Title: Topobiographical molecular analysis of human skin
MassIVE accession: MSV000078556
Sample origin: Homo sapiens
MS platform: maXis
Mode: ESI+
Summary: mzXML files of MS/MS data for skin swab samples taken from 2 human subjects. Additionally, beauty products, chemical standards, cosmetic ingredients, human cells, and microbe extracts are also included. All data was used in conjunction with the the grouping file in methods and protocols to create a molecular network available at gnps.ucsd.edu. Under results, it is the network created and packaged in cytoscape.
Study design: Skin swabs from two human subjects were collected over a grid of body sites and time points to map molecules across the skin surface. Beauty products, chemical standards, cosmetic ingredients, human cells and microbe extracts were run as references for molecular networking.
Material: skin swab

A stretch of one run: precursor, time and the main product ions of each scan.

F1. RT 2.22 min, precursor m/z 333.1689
315.121:68 303.124:86 297.142:54 271.095:82 255.075:47 253.014:49 243.048:54 235.093:54 223.069:47 216.069:49 216.022:47 211.074:65 201.046:47 187.097:49 168.070:49 167.070:355 165.089:47 162.068:51 150.062:103 149.059:999 137.059:355 123.066:44 123.043:65 122.033:173 107.084:51 106.033:47 105.034:369 94.042:44

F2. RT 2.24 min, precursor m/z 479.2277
317.122:162 311.111:356 299.111:397 293.100:101 282.107:160 281.102:780 263.090:196 251.093:352 249.089:108 228.094:185 227.091:999 210.082:183 209.080:893 197.081:201 194.059:198 185.080:514 184.071:120 182.059:271 179.033:149 178.061:212 170.057:120 167.069:129 166.061:120 154.061:99 153.053:207 137.060:95 133.050:115 125.059:207

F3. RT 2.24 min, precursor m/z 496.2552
453.135:103 406.106:84 351.110:77 347.131:83 317.122:123 311.111:81 295.093:70 281.100:190 263.089:89 251.094:87 227.089:265 209.079:155 201.005:69 197.083:136 195.066:63 194.058:74 187.078:52 186.084:241 185.081:999 184.069:51 170.058:107 155.034:84 154.061:175 153.054:349 133.049:69 125.058:115 124.990:63 110.036:57

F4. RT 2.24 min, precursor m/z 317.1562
281.100:409 264.091:168 263.091:395 251.092:161 235.095:133 227.089:318 223.090:91 221.077:152 220.067:105 210.084:143 209.080:577 197.081:524 194.058:471 185.079:110 183.064:107 182.055:80 167.069:203 152.047:96 151.039:107 150.064:328 149.060:999 139.040:101 137.057:87 135.045:103 133.027:96 107.050:75 106.038:82 105.033:255

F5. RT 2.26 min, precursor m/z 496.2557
485.905:100 479.527:104 453.663:96 453.133:216 417.127:96 385.099:104 347.128:293 337.104:162 317.121:143 281.101:185 280.026:96 251.094:185 227.090:520 219.029:100 211.077:93 209.083:220 197.080:131 186.085:189 185.080:999 182.052:123 181.047:93 154.058:224 153.056:336 133.050:228 125.057:120 115.034:131 110.035:93 107.053:104

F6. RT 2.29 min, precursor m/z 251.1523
249.145:245 249.099:207 249.070:207 237.063:207 233.073:217 219.113:188 217.105:999 209.155:264 207.053:207 205.069:188 202.063:188 191.106:226 191.070:254 187.083:273 177.152:292 175.112:226 173.085:603 159.080:226 155.068:330 149.096:207 149.055:188 129.054:217 115.957:236 115.054:358 113.960:188 107.070:226 97.991:179 95.084:179

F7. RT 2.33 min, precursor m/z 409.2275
407.282:465 398.141:488 388.218:441 371.135:488 357.095:441 349.130:604 343.237:650 341.232:999 341.104:511 341.052:465 340.113:534 317.126:441 295.093:441 282.023:581 279.069:488 269.100:581 267.114:511 261.117:488 254.024:534 241.149:557 224.094:465 193.045:488 171.118:534 159.080:534 147.124:581 139.034:534

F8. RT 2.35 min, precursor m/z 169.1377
167.106:37 167.046:43 160.074:55 160.042:55 153.110:238 152.107:999 142.063:41 140.042:49 139.980:39 137.062:47 135.083:69 135.067:53 134.152:47 134.095:26 130.157:53 130.010:57 128.105:49 125.057:49 124.111:138 123.952:47 117.069:47 115.053:45 114.058:41 112.072:41 109.063:43 107.083:28 94.065:41

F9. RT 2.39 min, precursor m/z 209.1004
207.142:264 207.106:400 197.012:176 181.056:176 179.142:200 178.997:344 175.057:208 170.035:200 167.104:336 163.115:176 159.057:224 151.108:272 149.096:463 149.060:999 145.099:312 139.072:176 137.137:168 133.100:224 131.089:168 125.988:176 124.078:168 123.080:448 121.032:200 120.085:184 113.062:208 111.079:176 106.039:296 105.033:344

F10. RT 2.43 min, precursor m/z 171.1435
157.106:135 156.132:45 156.102:999 155.108:55 153.092:57 152.107:204 142.023:45 138.046:57 136.084:52 135.080:50 132.005:52 131.976:57 131.930:66 131.000:52 125.094:40 116.985:59 114.050:55 111.081:55 107.082:52 98.059:59 91.052:62

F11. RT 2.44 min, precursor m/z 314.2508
299.202:38 298.203:54 297.193:233 280.073:43 279.030:34 274.067:51 272.256:36 263.180:36 214.998:45 195.056:38 178.993:38 177.108:42 155.112:47 155.071:45 151.059:34 151.008:34 150.061:148 149.059:999 147.101:71 137.059:43 133.107:43 133.084:54 123.042:36 106.037:34 105.032:384 104.075:45 103.077:63

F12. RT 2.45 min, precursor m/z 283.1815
266.145:659 265.140:908 263.868:500 251.085:522 243.237:477 242.091:568 237.994:522 227.079:999 221.152:477 217.123:545 199.120:636 197.066:591 196.999:431 195.112:454 194.060:454 184.142:500 179.105:500 173.092:477 163.074:454 153.155:431 147.083:477 139.111:522 126.095:454 119.082:613 111.079:545 109.104:454 103.073:431 91.056:591

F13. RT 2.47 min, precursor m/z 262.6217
261.108:999 260.185:464 260.151:113 260.089:206 252.087:141 252.044:117 251.087:835 247.136:108 242.081:122 234.115:122 233.003:108 230.237:131 227.782:131 225.152:122 221.048:122 219.134:113 199.117:127 197.089:113 197.013:108 192.962:122 187.119:113 159.080:117 156.102:122 145.062:108 115.024:131 107.051:122 105.033:122 98.977:117

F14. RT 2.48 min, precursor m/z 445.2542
442.298:22 335.731:23 306.085:23 283.151:31 267.149:68 266.147:158 265.144:999 261.111:28 249.061:23 248.140:29 247.132:172 235.130:31 233.078:27 231.125:23 217.123:31 209.124:22 193.085:28 187.111:33 175.075:49 169.082:31 161.097:22 159.115:21 159.081:45 149.093:22 144.056:21 131.091:21 114.102:21 107.051:21

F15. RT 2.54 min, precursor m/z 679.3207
676.212:25 608.670:22 607.160:22 593.768:21 587.110:21 502.056:20 448.655:23 383.148:23 379.063:21 367.148:40 366.138:186 365.136:999 365.093:33 353.153:24 341.133:20 339.117:38 338.109:145 337.103:416 334.090:25 278.081:22 267.055:20 209.080:20 105.069:27 105.033:23

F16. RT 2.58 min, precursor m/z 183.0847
181.051:98 177.049:28 173.083:46 170.045:28 167.040:41 163.082:28 162.012:29 161.002:41 159.966:59 156.075:59 156.035:57 155.070:999 151.076:32 149.070:29 141.049:50 140.046:542 137.095:54 125.061:47 125.021:31 124.047:102 123.044:985 113.961:36 113.062:28 105.039:29 101.956:34 97.969:96 95.048:268 82.103:28

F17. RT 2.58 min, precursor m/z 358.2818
343.224:79 342.222:233 341.217:561 323.194:79 323.102:92 297.192:171 283.166:82 281.206:79 271.139:79 268.103:99 253.161:79 246.111:110 235.151:137 228.106:82 226.096:79 221.137:79 213.047:75 208.061:82 185.126:75 177.111:308 167.069:75 163.074:999 147.101:127 145.143:86 133.087:79 106.036:96 105.033:547 103.075:92

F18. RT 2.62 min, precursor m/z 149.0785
147.113:257 114.060:193 109.071:200 105.033:999

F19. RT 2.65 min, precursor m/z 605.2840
603.207:109 602.718:95 522.184:104 501.374:99 477.197:109 462.117:109 435.114:95 433.171:104 430.152:113 427.660:95 415.149:104 375.148:99 366.151:167 365.135:999 344.131:99 307.112:99 303.125:99 269.146:99 267.156:203 265.142:154 262.194:95 262.118:109 261.112:316 249.108:298 246.176:95 226.132:95 217.052:104 174.093:113

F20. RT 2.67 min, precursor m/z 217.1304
207.082:33 201.091:69 200.089:35 199.095:84 189.087:94 175.982:21 174.084:135 173.080:999 172.860:22 156.072:70 155.070:732 146.041:23 143.048:21 141.064:21 136.930:23 131.084:23 129.053:109 128.061:21 127.074:40 127.053:26 115.056:21 113.057:37 112.048:73 111.075:21 111.044:352 105.035:33 101.060:77 95.086:26

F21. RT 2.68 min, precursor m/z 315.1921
281.136:39 280.144:45 279.136:73 273.034:43 272.998:34 269.028:33 247.958:40 241.082:75 238.102:34 237.095:39 236.087:67 233.073:37 225.096:48 223.066:40 211.072:100 194.041:39 185.990:33 154.072:33 150.063:55 149.059:999 146.053:37 143.093:43 139.076:42 133.065:36 132.065:37 106.035:51 105.034:314 98.953:40

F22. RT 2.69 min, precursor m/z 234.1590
218.111:101 217.107:999 214.069:41 199.097:35 174.083:36 173.081:287 155.071:86 129.054:35 111.044:60

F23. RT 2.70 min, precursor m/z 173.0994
169.057:84 157.070:79 156.074:75 155.103:109 155.070:974 155.046:84 148.962:92 145.084:125 133.052:79 132.003:159 127.076:326 125.095:109 124.050:88 113.965:67 112.054:88 111.043:999 101.059:263 99.042:79 95.086:84

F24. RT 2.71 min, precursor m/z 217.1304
199.096:94 189.090:25 174.084:61 173.081:999 156.073:40 155.070:640 129.054:82 112.047:24 111.044:319 101.059:44

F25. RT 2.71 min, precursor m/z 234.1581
224.101:35 223.071:34 219.090:29 218.109:159 217.107:999 214.086:90 214.063:34 213.093:30 210.062:35 200.100:51 199.098:77 198.053:35 197.047:30 197.010:59 192.085:31 189.094:34 183.049:33 174.083:51 173.081:351 161.017:30 155.071:187 129.055:62 127.075:30 124.030:29 113.060:52 112.049:33 111.044:185 105.034:30

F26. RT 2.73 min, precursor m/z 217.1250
215.118:43 215.024:42 211.026:40 201.090:40 200.106:40 199.095:123 196.082:43 190.208:49 188.067:38 174.082:76 173.081:999 162.116:43 159.083:45 157.083:47 156.069:74 155.071:389 129.056:54 128.068:47 124.045:36 116.962:36 113.962:43 112.053:40 111.044:244 106.037:38 105.031:63 101.061:52 99.042:36 98.930:36

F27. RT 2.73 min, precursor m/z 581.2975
505.096:63 485.191:54 368.180:56 366.138:327 365.815:59 365.136:999 361.149:56 354.099:59 338.109:73 337.101:195 332.120:52 299.137:56 282.177:59 268.155:52 267.152:129 267.124:96 266.110:73 265.101:96 241.001:56 239.090:61 225.071:82 218.996:59 189.998:63 167.069:52 153.062:52 149.023:54 121.080:54 119.049:63

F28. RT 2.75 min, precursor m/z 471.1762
469.283:31 299.045:37 281.031:23 266.071:25 265.068:169 263.024:27 249.066:54 248.060:173 247.058:999 246.048:20 225.078:63 210.154:22 209.081:20 208.067:40 207.064:69 181.049:39 175.036:23 162.053:20 147.044:29

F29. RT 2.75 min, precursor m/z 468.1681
365.091:23 317.058:29 299.043:26 281.033:20 265.067:125 248.061:38 247.057:999 246.048:24 225.078:134 219.036:23 207.065:106 175.042:22 147.043:33

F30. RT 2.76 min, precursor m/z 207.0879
193.043:46 192.042:126 189.053:20 179.074:24 177.051:35 176.042:125 175.039:999 164.046:38 157.041:59 151.079:21 149.093:52 149.022:50 148.048:74 147.044:356 133.026:21 121.026:26 120.054:33 119.049:278 118.042:40 107.047:25 104.026:24 101.038:29 91.054:42 89.039:26

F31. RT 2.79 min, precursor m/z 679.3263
671.044:36 593.172:29 588.166:29 523.159:35 509.137:68 469.790:31 388.081:29 368.147:28 367.143:107 366.137:358 365.135:999 364.178:29 363.870:29 363.173:28 363.143:35 361.111:36 358.942:28 338.106:157 337.233:28 337.170:29 337.105:550 334.137:33 283.082:28 279.099:29 243.104:31 237.005:29 204.083:33 149.074:35

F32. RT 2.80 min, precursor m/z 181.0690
179.002:259 173.048:163 171.065:333 159.075:192 156.973:148 154.054:155 153.055:999 150.027:148 147.079:178 147.039:148 145.940:148 143.996:155 141.958:289 138.060:155 138.032:333 133.100:148 128.987:192 125.060:163 123.044:207 123.007:422 119.035:178 113.062:170 110.037:725 108.019:200 106.035:148 103.053:170 97.971:192 97.945:148

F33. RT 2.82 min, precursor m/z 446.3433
430.275:369 429.269:999 409.073:111 399.070:172 385.248:168 373.095:111 369.115:106 353.226:106 341.214:184 337.190:115 331.077:102 311.123:127 296.091:98 283.153:115 279.176:176 275.060:102 265.163:197 233.076:184 222.072:102 209.138:115 175.033:98 172.123:102 148.102:98 147.100:328 133.085:500 128.962:106 103.075:160 89.955:123

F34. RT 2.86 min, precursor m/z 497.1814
497.189:38 347.104:62 344.110:65 343.103:420 337.103:74 334.083:35 326.099:100 325.092:182 322.230:38 306.106:47 269.074:36 231.198:38 199.060:175 194.074:35 182.054:213 181.050:999 181.010:43 171.066:35 166.028:36 154.057:33 153.055:51 149.064:38 141.047:40 140.050:103 137.030:44 132.058:33 123.079:38 122.038:33

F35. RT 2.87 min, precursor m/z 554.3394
551.269:52 508.124:66 471.503:57 385.153:68 369.085:63 349.122:55 348.105:74 345.007:66 342.089:68 338.103:181 337.104:999 328.031:52 313.190:71 309.108:60 307.143:60 297.255:66 268.157:52 267.154:192 245.036:71 239.091:74 193.092:55 189.044:52 181.045:47 169.049:52 163.072:63 145.048:57 141.088:63 137.064:52

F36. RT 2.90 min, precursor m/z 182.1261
164.136:91 163.133:999 154.075:67 131.037:20 129.022:20 126.043:20 107.070:89

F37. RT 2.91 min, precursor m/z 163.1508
145.129:55 145.014:60 110.051:63 108.077:49 107.070:999 106.033:60 105.071:63 105.034:508 102.101:74 101.095:521 100.991:60 92.979:55 91.056:65 90.062:71 89.060:104 83.097:76

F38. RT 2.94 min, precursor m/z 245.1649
237.103:302 229.133:141 227.127:510 226.844:141 219.087:268 214.136:161 214.078:168 208.141:134 201.084:141 190.115:241 189.112:999 189.055:228 188.015:141 187.005:154 182.108:161 171.099:805 169.059:154 163.112:141 161.095:141 147.117:134 144.084:174 128.058:181 127.111:141 126.098:409 125.096:677 113.026:161 107.085:154 97.103:147

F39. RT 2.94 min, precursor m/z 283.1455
254.988:446 246.136:489 245.145:786 245.064:468 230.059:552 229.128:468 227.060:723 225.057:510 225.018:489 223.098:659 221.113:489 219.077:999 209.167:446 201.104:446 195.114:510 191.125:468 190.114:510 171.102:446 169.059:595 161.133:446 160.007:468 156.078:510 152.077:552 145.069:489 137.132:552 114.092:489 110.086:446 105.069:489

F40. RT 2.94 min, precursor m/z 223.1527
221.112:344 219.057:362 216.110:396 214.123:895 214.086:327 214.054:413 213.110:500 209.118:413 205.120:327 205.075:413 196.049:431 192.080:413 185.116:431 180.064:431 180.006:344 179.110:413 179.068:344 169.059:396 167.108:999 163.134:981 162.838:327 159.971:585 131.050:448 113.032:431 109.102:379 107.070:379 105.035:413 100.993:431

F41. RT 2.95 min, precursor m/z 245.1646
243.076:245 228.131:172 227.128:877 223.085:159 220.092:159 219.090:466 212.145:153 201.077:306 193.161:141 191.111:147 190.120:141 189.110:999 181.126:147 173.095:153 172.101:564 171.102:680 170.095:172 170.064:147 166.058:141 164.071:153 155.998:141 153.092:435 135.081:239 131.038:233 127.106:147 125.094:711 123.079:165 111.079:251

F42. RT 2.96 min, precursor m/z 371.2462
369.221:174 265.217:54 264.101:54 225.107:85 217.061:54 210.159:71 209.153:235 207.097:96 192.143:85 191.144:999 181.053:54 173.132:61 149.132:160 138.099:68 137.097:419 135.079:134 134.104:148 133.101:917 122.109:68 122.071:127 121.101:101 119.084:85 109.096:56 109.062:89 107.085:103 106.134:56 95.084:61 91.054:101

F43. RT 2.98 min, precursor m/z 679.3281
601.169:28 553.194:36 527.107:30 515.617:30 515.220:28 488.297:30 432.183:28 393.119:28 367.200:38 366.195:30 366.140:233 365.136:999 364.147:34 363.090:28 357.125:42 352.121:31 339.171:27 339.109:27 338.107:95 337.104:520 335.185:32 308.158:31 296.067:28 294.113:31 247.094:27 207.024:27 168.078:28 165.045:31

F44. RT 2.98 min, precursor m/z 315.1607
298.197:21 295.786:30 284.171:32 275.078:30 269.126:32 268.067:35 254.040:30 249.039:32 245.139:33 245.095:29 224.068:29 213.128:30 202.106:30 151.064:36 151.032:29 150.063:243 149.060:999 141.055:30 133.074:32 106.037:41 105.033:351 99.039:26

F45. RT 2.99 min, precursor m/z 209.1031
207.139:58 194.058:151 192.076:109 191.069:566 189.096:58 181.088:211 177.054:999 163.072:124 162.034:76 159.055:60 153.056:158 153.010:62 151.122:56 151.037:60 150.069:71 149.058:569 147.041:71 145.029:171 133.029:80 131.048:60 122.065:58 121.064:138 120.056:118 118.061:60 118.040:169 105.035:104 103.054:104 102.045:67

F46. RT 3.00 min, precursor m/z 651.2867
635.015:45 570.741:49 478.122:44 427.858:39 390.156:40 380.229:42 367.176:45 365.137:52 361.156:42 355.106:37 339.186:37 339.113:103 338.107:278 337.104:999 334.661:45 327.073:42 326.197:37 322.173:51 283.156:51 266.114:39 247.060:39 237.121:37 225.107:44 217.076:37 167.069:40 163.115:42 153.055:44 106.033:42

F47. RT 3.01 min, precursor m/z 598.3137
482.165:72 402.164:137 401.159:383 384.161:81 383.202:65 383.145:153 369.126:84 330.115:86 315.088:125 307.150:86 307.105:74 283.148:70 266.109:193 265.106:999 246.064:67 235.094:270 223.095:72 217.085:153 205.085:564 202.066:70 190.062:116 180.086:60 175.076:60 173.061:156 167.070:274 145.064:114 143.839:72 110.973:79

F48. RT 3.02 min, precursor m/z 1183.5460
895.259:48 890.789:42 888.773:44 807.728:46 606.213:58 605.213:184 604.203:348 603.203:999 600.189:54 566.658:44 513.196:46 493.561:48 448.023:44 441.154:115 440.146:79 440.113:65 420.153:52 419.173:63 401.154:52 327.045:46 309.108:42 275.016:46 267.104:46 266.112:52 265.103:42 190.057:44 181.050:42 167.062:46

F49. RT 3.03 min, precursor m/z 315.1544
293.078:35 292.074:38 273.061:39 271.103:47 264.081:32 263.072:56 251.101:35 245.069:76 239.134:32 231.107:35 231.086:32 229.092:30 227.055:65 223.131:30 208.141:32 207.059:29 205.078:33 197.010:29 183.100:38 181.055:29 154.090:30 151.088:39 151.066:36 150.062:177 149.059:999 108.088:32 106.036:45 105.033:394

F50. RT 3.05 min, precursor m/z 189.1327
187.111:45 187.076:45 173.113:57 172.106:123 171.101:695 167.972:70 159.067:45 155.095:54 153.090:116 150.127:43 146.091:43 143.107:173 139.983:45 135.079:84 133.100:89 126.099:123 125.096:999 121.968:43 117.065:54 107.085:334 105.069:52 105.033:93 101.099:59 98.104:43 97.100:211 91.052:77 78.095:50

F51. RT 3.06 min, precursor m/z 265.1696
263.126:285 250.157:376 249.149:324 249.048:324 213.168:285 209.117:999 209.052:285 207.099:311 206.090:493 203.076:311 201.159:298 191.030:584 190.106:389 190.058:519 187.070:285 178.061:324 173.060:298 171.113:311 167.070:454 162.988:285 136.084:350 135.117:324 133.102:311 133.065:311 130.044:311 116.056:272 111.008:311 105.069:376
